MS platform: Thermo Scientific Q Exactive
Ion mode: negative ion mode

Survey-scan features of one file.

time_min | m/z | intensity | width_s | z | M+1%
7.48 | 392.318 | 7.1e4 | 19 | - | -
7.48 | 691.338 | 6.2e4 | 23 | - | -
7.48 | 495.662 | 6.1e4 | 27 | - | -
7.48 | 129.940 | 6.0e4 | 27 | - | -
7.48 | 229.956 | 5.9e4 | 27 | - | -
7.48 | 732.665 | 5.7e4 | 26 | - | -
7.48 | 586.663 | 5.6e4 | 23 | - | -
7.48 | 249.978 | 5.2e4 | 23 | - | -
7.48 | 350.994 | 4.8e4 | 27 | - | -
7.48 | 112.914 | 4.8e4 | 27 | - | -
7.48 | 699.327 | 4.3e4 | 17 | - | -
7.48 | 233.950 | 4.0e4 | 26 | - | -
7.50 | 332.478 | 3.7e5 | 30 | - | -
7.50 | 437.486 | 3.6e5 | 27 | - | -
7.50 | 445.321 | 2.9e5 | 26 | - | -
7.50 | 427.654 | 2.7e5 | 29 | - | -
7.50 | 385.482 | 2.4e5 | 29 | - | -
7.50 | 276.479 | 2.3e5 | 27 | - | -
7.50 | 692.670 | 2.1e5 | 27 | - | -
7.50 | 837.007 | 2.0e5 | 30 | - | -
7.50 | 277.478 | 1.9e5 | 26 | - | -
7.50 | 446.653 | 1.7e5 | 26 | - | -
7.50 | 274.483 | 1.5e5 | 27 | - | -
7.50 | 304.978 | 1.5e5 | 26 | - | -
7.50 | 481.988 | 1.4e5 | 26 | - | -
7.50 | 333.477 | 1.4e5 | 29 | - | -
7.50 | 730.003 | 1.2e5 | 27 | - | -
7.50 | 550.662 | 1.2e5 | 27 | - | -
7.50 | 409.320 | 1.1e5 | 29 | - | -
7.50 | 425.657 | 1.1e5 | 26 | - | -
7.50 | 459.994 | 1.0e5 | 27 | - | -
7.50 | 658.666 | 9.7e4 | 26 | - | -
7.50 | 766.669 | 9.6e4 | 7 | - | -
7.50 | 639.667 | 9.4e4 | 24 | - | -
7.50 | 659.997 | 8.9e4 | 27 | - | -
7.50 | 502.319 | 8.4e4 | 26 | - | -
7.50 | 606.993 | 7.6e4 | 24 | - | -
7.50 | 231.953 | 7.6e4 | 33 | - | -
7.50 | 330.980 | 7.2e4 | 27 | - | -
7.50 | 587.329 | 6.8e4 | 26 | - | -
7.50 | 447.984 | 6.7e4 | 26 | - | -
7.50 | 391.653 | 6.7e4 | 22 | - | -
7.50 | 430.316 | 6.6e4 | 26 | - | -
7.50 | 917.508 | 6.5e4 | 23 | - | -
7.50 | 273.484 | 6.4e4 | 22 | - | -
7.50 | 89.942 | 6.1e4 | 29 | - | -
7.50 | 494.483 | 5.6e4 | 22 | - | -
7.50 | 358.480 | 5.5e4 | 26 | - | -
7.50 | 465.651 | 4.8e4 | 13 | - | -
7.50 | 448.650 | 4.8e4 | 9 | - | -
7.50 | 768.000 | 4.5e4 | 9 | - | -
7.53 | 784.337 | 1.7e5 | 27 | - | -
7.53 | 553.990 | 1.5e5 | 24 | - | -
7.53 | 447.319 | 1.5e5 | 20 | - | -
7.53 | 482.654 | 1.1e5 | 26 | - | -
7.53 | 222.077 | 1.1e5 | 7 | - | -
7.53 | 411.317 | 1.0e5 | 24 | - | -
7.53 | 140.923 | 1.0e5 | 27 | - | -
7.53 | 605.662 | 9.7e4 | 17 | - | -
7.53 | 70.927 | 9.6e4 | 24 | - | -
7.53 | 142.919 | 9.5e4 | 10 | - | -
7.53 | 514.660 | 9.3e4 | 24 | - | -
7.53 | 731.333 | 8.8e4 | 26 | - | -
7.53 | 786.333 | 8.1e4 | 29 | - | -
7.53 | 195.889 | 7.5e4 | 10 | - | -
7.53 | 87.946 | 7.1e4 | 10 | - | -
7.53 | 72.923 | 7.0e4 | 10 | - | -
7.53 | 841.333 | 6.6e4 | 24 | - | -
7.53 | 947.006 | 6.3e4 | 11 | - | -
7.53 | 390.987 | 5.3e4 | 24 | - | -
7.53 | 463.487 | 4.8e4 | 13 | - | -
7.53 | 348.998 | 4.7e4 | 27 | - | -
7.53 | 679.662 | 4.0e4 | 20 | - | -
7.55 | 329.092 | 1.7e5 | 13 | - | -
7.55 | 158.082 | 1.3e5 | 13 | - | -
7.55 | 197.958 | 7.3e4 | 33 | - | -
7.55 | 144.066 | 5.1e4 | 29 | - | -
7.58 | 237.003 | 5.8e4 | 120 | - | -
7.58 | 159.085 | 4.4e4 | 46 | - | -
7.58 | 133.052 | 3.9e4 | 38 | - | -
7.60 | 77.015 | 1.2e5 | 55 | - | -
7.60 | 200.931 | 5.5e4 | 37 | - | -
7.60 | 198.934 | 3.7e4 | 7 | - | -
7.63 | 146.866 | 1.9e5 | 22 | - | -
7.63 | 96.922 | 1.7e5 | 50 | - | -
7.63 | 312.908 | 1.4e5 | 48 | 1 | 25
7.63 | 252.941 | 8.7e4 | 37 | - | -
7.63 | 174.964 | 5.8e4 | 6 | - | -
7.63 | 232.924 | 5.7e4 | 30 | - | -
7.63 | 254.070 | 4.0e4 | 6 | - | -
7.65 | 220.971 | 1.7e5 | 19 | - | -
7.65 | 128.892 | 1.6e5 | 13 | - | -
7.65 | 130.889 | 1.5e5 | 12 | - | -
7.65 | 158.871 | 1.0e5 | 12 | - | -
7.65 | 88.004 | 8.0e4 | 95 | - | -
7.65 | 148.863 | 5.7e4 | 39 | - | -
7.65 | 160.867 | 5.6e4 | 12 | - | -
7.65 | 222.968 | 5.5e4 | 22 | - | -
7.65 | 365.011 | 5.4e4 | 13 | - | -
7.65 | 132.886 | 5.0e4 | 12 | - | -
7.67 | 276.978 | 3.7e5 | 9 | 1 | 12
7.67 | 96.970 | 3.4e5 | 80 | - | -
7.67 | 243.062 | 3.3e5 | 7 | - | -
7.67 | 130.957 | 2.1e5 | 45 | - | -
7.67 | 144.869 | 1.7e5 | 37 | - | -
7.67 | 323.011 | 1.7e5 | 12 | - | -
7.67 | 263.063 | 1.6e5 | 10 | - | -
7.67 | 329.922 | 1.1e5 | 19 | - | -
7.67 | 275.981 | 1.0e5 | 9 | - | -
7.67 | 132.954 | 8.6e4 | 42 | - | -
7.67 | 236.063 | 8.3e4 | 31 | - | -
7.67 | 222.990 | 7.9e4 | 9 | - | -
7.67 | 118.969 | 7.8e4 | 79 | - | -
7.67 | 325.008 | 5.0e4 | 12 | - | -
7.67 | 371.104 | 4.7e4 | 19 | - | -
7.67 | 110.025 | 4.7e4 | 31 | - | -
7.67 | 164.839 | 4.4e4 | 13 | - | -
7.67 | 168.044 | 4.3e4 | 7 | - | -
7.67 | 162.842 | 4.1e4 | 15 | - | -
7.67 | 285.182 | 3.7e4 | 15 | - | -
7.70 | 204.043 | 3.3e5 | 15 | - | -
7.70 | 130.996 | 3.1e5 | 15 | - | -
7.70 | 287.034 | 3.0e5 | 9 | - | -
7.70 | 135.894 | 2.8e5 | 67 | - | -
7.70 | 302.066 | 2.5e5 | 7 | - | -
7.70 | 188.023 | 1.9e5 | 15 | - | -
7.70 | 233.044 | 1.8e5 | 15 | - | -
7.70 | 329.081 | 1.8e5 | 7 | - | -
7.70 | 105.038 | 1.7e5 | 59 | - | -
7.70 | 98.967 | 1.6e5 | 79 | - | -
7.70 | 144.045 | 1.4e5 | 44 | - | -
7.70 | 138.056 | 1.3e5 | 15 | - | -
7.70 | 306.058 | 1.0e5 | 6 | - | -
7.70 | 206.040 | 1.0e5 | 16 | - | -
7.70 | 159.905 | 9.7e4 | 9 | - | -
7.70 | 151.062 | 9.1e4 | 23 | - | -
7.70 | 291.013 | 8.5e4 | 9 | - | -
7.70 | 231.065 | 8.1e4 | 9 | - | -
7.70 | 209.057 | 8.0e4 | 9 | - | -
7.70 | 304.063 | 7.5e4 | 7 | - | -
7.70 | 235.042 | 6.5e4 | 13 | - | -
7.70 | 103.022 | 6.4e4 | 51 | - | -
7.70 | 265.037 | 6.4e4 | 10 | - | -
7.70 | 89.035 | 6.4e4 | 25 | - | -
7.70 | 286.038 | 6.3e4 | 9 | - | -
7.70 | 194.045 | 6.2e4 | 20 | - | -
7.70 | 375.114 | 6.2e4 | 9 | - | -
7.70 | 265.060 | 6.1e4 | 10 | - | -
7.70 | 137.986 | 6.0e4 | 16 | - | -
7.70 | 132.993 | 5.6e4 | 13 | - | -
7.70 | 300.968 | 5.6e4 | 16 | - | -
7.70 | 111.031 | 5.3e4 | 12 | - | -
7.70 | 217.062 | 4.9e4 | 17 | - | -
7.70 | 273.047 | 4.9e4 | 10 | - | -
7.70 | 220.929 | 4.6e4 | 23 | - | -
7.70 | 226.013 | 4.6e4 | 16 | - | -
7.70 | 282.109 | 4.3e4 | 6 | - | -
7.70 | 110.036 | 4.2e4 | 82 | - | -
7.70 | 153.059 | 4.0e4 | 19 | - | -
7.70 | 188.035 | 3.7e4 | 39 | - | -
7.70 | 318.086 | 3.6e4 | 6 | - | -
7.72 | 74.023 | 3.7e5 | 26 | - | -
7.72 | 225.026 | 3.6e5 | 16 | - | -
7.72 | 329.152 | 3.1e5 | 19 | 1 | 18
7.72 | 207.047 | 2.5e5 | 41 | - | -
7.72 | 146.024 | 2.5e5 | 111 | 1 | 10
7.72 | 175.001 | 1.8e5 | 32 | - | -
7.72 | 123.048 | 1.5e5 | 34 | - | -
7.72 | 189.036 | 1.3e5 | 15 | - | -
7.72 | 137.892 | 9.3e4 | 32 | - | -
7.72 | 94.030 | 7.7e4 | 67 | - | -
7.72 | 117.038 | 6.4e4 | 28 | - | -
7.72 | 186.924 | 6.1e4 | 12 | - | -
7.72 | 145.040 | 5.8e4 | 60 | - | -
7.72 | 186.040 | 5.7e4 | 10 | - | -
7.72 | 213.051 | 5.3e4 | 23 | - | -
7.72 | 210.842 | 5.2e4 | 41 | - | -
7.72 | 108.045 | 5.1e4 | 16 | - | -
7.72 | 279.072 | 4.5e4 | 7 | - | -
7.72 | 120.045 | 4.3e4 | 32 | - | -
7.72 | 242.103 | 3.7e4 | 20 | - | -
7.75 | 101.061 | 3.8e5 | 196 | - | -
7.75 | 223.029 | 3.6e5 | 16 | - | -
7.75 | 220.031 | 3.2e5 | 17 | - | -
7.75 | 121.032 | 2.1e5 | 23 | - | -
7.75 | 132.900 | 1.2e5 | 66 | - | -
7.75 | 227.023 | 1.2e5 | 15 | - | -
7.75 | 282.984 | 8.2e4 | 19 | - | -
7.75 | 97.965 | 6.7e4 | 28 | - | -
7.75 | 192.030 | 6.6e4 | 28 | - | -
7.75 | 242.078 | 5.7e4 | 23 | - | -
7.75 | 188.955 | 5.3e4 | 22 | - | -
7.75 | 246.913 | 5.1e4 | 25 | - | -
7.75 | 321.053 | 4.3e4 | 17 | - | -
7.75 | 300.067 | 3.7e4 | 25 | - | -
7.77 | 89.043 | 1.7e5 | 28 | - | -
7.77 | 152.883 | 1.3e5 | 41 | - | -
7.77 | 150.886 | 1.2e5 | 48 | - | -
7.77 | 186.957 | 6.3e4 | 22 | - | -
7.77 | 223.038 | 5.1e4 | 22 | - | -
